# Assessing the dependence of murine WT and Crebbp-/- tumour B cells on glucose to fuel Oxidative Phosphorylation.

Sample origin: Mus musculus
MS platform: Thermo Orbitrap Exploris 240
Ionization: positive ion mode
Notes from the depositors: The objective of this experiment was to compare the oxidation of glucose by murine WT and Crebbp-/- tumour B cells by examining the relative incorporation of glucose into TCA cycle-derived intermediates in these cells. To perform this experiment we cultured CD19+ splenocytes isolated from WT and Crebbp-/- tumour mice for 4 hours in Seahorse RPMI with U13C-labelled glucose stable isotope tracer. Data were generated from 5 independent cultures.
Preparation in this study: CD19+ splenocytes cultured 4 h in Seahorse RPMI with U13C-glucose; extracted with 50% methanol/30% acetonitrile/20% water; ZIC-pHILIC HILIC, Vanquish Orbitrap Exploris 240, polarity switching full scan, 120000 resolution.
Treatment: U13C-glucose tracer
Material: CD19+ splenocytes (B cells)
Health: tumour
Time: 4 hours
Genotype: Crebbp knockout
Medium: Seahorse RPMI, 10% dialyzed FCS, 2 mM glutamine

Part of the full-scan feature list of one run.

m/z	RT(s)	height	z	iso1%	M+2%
119.070	503	8.3e4	-	-	-
184.082	504	9.4e5	-	-	-
473.139	504	9.0e5	1	18	-
171.149	504	3.2e5	-	-	-
136.051	504	3.2e5	-	-	-
184.060	504	3.2e5	-	-	-
361.099	504	1.5e5	-	-	-
270.148	504	1.1e5	-	-	-
98.791	504	7.4e4	-	-	-
311.599	505	3.2e5	-	-	-
184.091	505	2.3e5	-	-	-
355.058	505	2.2e5	-	-	-
386.101	505	1.6e5	-	-	-
307.575	505	1.4e5	-	-	-
195.088	505	1.2e5	-	-	-
549.091	505	1.2e5	-	-	-
129.066	505	8.3e4	-	-	-
263.050	506	5.0e5	-	-	-
339.093	506	3.9e5	-	-	-
213.101	506	1.9e5	-	-	-
74.024	506	1.5e5	-	-	-
372.090	506	1.4e5	-	-	-
162.076	506	8.9e4	-	-	-
120.102	506	6.9e4	-	-	-
669.133	506	6.7e4	-	-	-
284.033	507	4.2e5	-	-	-
361.075	507	2.4e5	-	-	-
366.025	507	1.1e5	-	-	-
383.080	507	1.0e5	-	-	-
88.039	508	9.2e5	1	9	6
137.055	508	4.3e5	-	-	-
116.034	508	4.2e5	-	-	-
438.067	508	1.9e5	-	-	-
488.095	508	1.9e5	1	42	-
472.118	508	1.5e5	-	-	-
371.316	508	1.1e5	-	-	-
611.185	508	9.6e4	-	-	-
163.075	508	9.2e4	-	-	-
505.084	508	8.7e4	-	-	-
306.076	508	8.5e4	-	-	-
582.273	508	7.3e4	-	-	-
354.091	508	7.1e4	-	-	-
255.196	508	7.0e4	-	-	-
394.353	508	6.3e4	-	-	-
500.140	508	5.2e4	-	-	-
340.028	509	5.2e5	-	-	-
305.029	509	3.4e5	-	-	-
289.052	509	1.6e5	-	-	-
345.133	509	1.1e5	-	-	-
422.089	509	1.1e5	-	-	-
439.211	509	8.3e4	-	-	-
263.146	509	7.7e4	-	-	-
156.027	509	7.3e4	-	-	-
516.117	509	6.7e4	-	-	-
380.174	509	5.8e4	-	-	-
212.022	510	9.8e4	-	-	-
587.249	510	8.9e4	-	-	-
311.034	510	8.2e4	-	-	-
310.087	510	7.5e4	-	-	-
246.134	510	6.9e4	-	-	-
158.081	510	6.0e4	-	-	-
157.097	510	6.0e4	-	-	-
367.165	510	5.8e4	-	-	-
299.160	510	5.6e4	-	-	-
349.074	510	5.5e4	-	-	-
325.610	511	1.0e5	-	-	-
132.066	511	8.0e4	-	-	-
428.179	511	6.9e4	-	-	-
178.009	512	3.4e5	-	-	-
564.175	512	3.1e5	1	37	14
637.136	512	1.5e5	-	-	-
213.018	512	1.3e5	-	-	-
569.210	512	9.1e4	-	-	-
642.153	512	8.2e4	-	-	-
212.082	512	8.2e4	-	-	-
252.049	512	5.7e4	-	-	-
258.153	512	5.4e4	-	-	-
169.097	512	5.2e4	-	-	-
213.148	512	5.2e4	-	-	-
559.158	512	6.3e5	1	19	12
336.140	512	5.4e5	-	-	-
245.113	512	4.9e5	1	11	-
358.122	512	4.9e5	1	11	-
456.201	512	1.6e5	-	-	-
389.097	512	1.2e5	-	-	-
232.118	512	7.4e4	-	-	-
547.228	512	6.9e4	-	-	-
281.057	512	6.6e4	-	-	-
426.048	512	6.1e4	-	-	-
465.984	512	5.6e4	-	-	-
108.081	512	5.4e4	-	-	-
188.092	513	6.9e4	-	-	-
197.041	513	6.5e4	-	-	-
866.685	514	1.0e5	-	-	-
106.086	514	6.1e4	-	-	-
95.061	515	1.1e6	-	-	-
156.077	515	6.6e5	1	8	-
186.124	515	3.7e5	-	-	-
382.201	515	3.0e5	-	-	-
215.094	515	2.5e5	-	-	-
